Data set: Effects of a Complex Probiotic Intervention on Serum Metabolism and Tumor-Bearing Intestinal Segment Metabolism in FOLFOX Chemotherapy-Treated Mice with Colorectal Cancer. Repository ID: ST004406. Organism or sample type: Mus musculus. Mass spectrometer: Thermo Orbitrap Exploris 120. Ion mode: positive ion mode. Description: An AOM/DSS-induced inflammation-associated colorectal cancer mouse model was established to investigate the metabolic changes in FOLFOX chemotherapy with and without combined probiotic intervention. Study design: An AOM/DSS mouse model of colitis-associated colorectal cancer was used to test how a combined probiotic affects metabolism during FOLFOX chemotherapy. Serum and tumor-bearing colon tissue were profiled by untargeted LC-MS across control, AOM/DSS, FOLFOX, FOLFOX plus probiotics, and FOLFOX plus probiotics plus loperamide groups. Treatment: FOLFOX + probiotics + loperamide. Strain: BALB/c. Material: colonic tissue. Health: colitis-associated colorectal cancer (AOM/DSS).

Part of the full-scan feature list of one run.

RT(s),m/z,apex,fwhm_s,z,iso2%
222,505.169,2.8e6,3,-,-
222,262.103,2.2e6,3,-,-
222,622.172,2.0e6,3,-,-
222,125.002,2.0e6,3,-,-
222,362.095,2.0e6,3,-,-
222,255.065,1.5e6,3,-,-
222,432.222,1.4e6,3,-,-
222,283.110,1.3e6,3,-,-
222,448.234,1.1e6,4,-,-
222,407.117,7.6e5,3,-,-
222,521.138,7.3e5,3,-,-
222,71.073,7.3e5,3,-,-
222,86.096,6.5e5,25,-,-
222,124.998,5.8e5,3,-,-
222,98.986,5.3e5,3,-,-
222,240.100,4.8e5,3,-,-
222,86.098,4.4e5,3,-,-
222,98.983,4.2e5,3,-,-
222,545.286,2.8e5,5,-,-
222,269.086,2.3e5,3,-,-
222,404.131,1.7e6,3,-,-
222,384.065,1.6e6,3,-,-
222,347.109,1.3e6,2,-,-
222,386.120,1.3e6,3,-,-
222,357.225,7.9e5,9,-,-
222,414.186,7.1e5,3,-,-
222,266.076,6.3e5,4,-,-
222,483.188,5.3e5,3,-,-
222,364.064,5.3e5,6,-,-
222,557.341,4.9e5,3,-,-
222,330.222,3.5e5,9,-,-
222,360.124,2.9e5,4,-,-
223,189.123,1.9e6,4,-,-
223,264.040,1.7e6,3,-,-
223,348.090,8.9e5,3,-,-
223,369.092,7.3e5,3,-,-
223,275.134,6.0e5,3,-,-
223,220.019,5.9e5,4,-,-
223,220.066,5.2e5,3,-,-
223,371.204,5.0e5,3,-,-
